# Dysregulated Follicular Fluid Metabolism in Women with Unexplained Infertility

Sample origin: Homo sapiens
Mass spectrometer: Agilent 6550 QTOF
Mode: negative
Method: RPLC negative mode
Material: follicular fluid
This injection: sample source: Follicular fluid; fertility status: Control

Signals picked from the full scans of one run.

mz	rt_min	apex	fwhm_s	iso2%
477.2359	6.95	7.4e2	79	-
143.8658	6.95	6.8e2	18	-
613.2245	6.95	6.7e2	25	-
122.8919	6.95	6.5e2	80	-
267.1886	6.95	6.1e2	16	-
651.0159	6.95	5.8e2	16	-
715.4636	6.95	5.3e2	8	-
328.9841	6.97	2.0e3	35	-
163.8377	6.97	1.6e3	152	-
370.9886	6.97	1.5e3	94	-
274.9902	6.97	1.2e3	45	-
164.9944	6.97	1.1e3	97	-
459.2264	6.97	1.0e3	49	-
464.2957	6.97	7.3e2	22	-
262.7793	6.97	5.3e2	23	-
412.9928	7.01	2.5e3	47	-
447.1293	7.01	2.0e3	37	-
187.8696	7.01	2.0e3	47	-
248.9907	7.01	1.6e3	48	-
511.0020	7.01	1.6e3	33	-
312.9933	7.01	1.3e3	31	-
160.9138	7.01	1.1e3	43	-
208.9826	7.01	8.5e2	18	-
186.8732	7.01	6.8e2	57	-
142.9467	7.01	6.3e2	29	-
223.8444	7.06	2.4e3	43	-
414.9916	7.06	2.2e3	33	-
346.9906	7.06	1.7e3	41	-
282.9800	7.06	1.5e3	15	-
286.9868	7.06	1.5e3	29	-
272.9928	7.06	1.3e3	53	-
579.0063	7.06	1.2e3	23	-
131.8877	7.06	1.0e3	68	-
589.0030	7.06	9.0e2	31	-
254.9853	7.11	2.1e3	57	-
324.9903	7.11	2.0e3	113	-
298.9893	7.11	2.0e3	97	-
148.8889	7.11	1.9e3	136	-
158.9166	7.11	1.7e3	123	-
314.9864	7.11	1.5e3	32	-
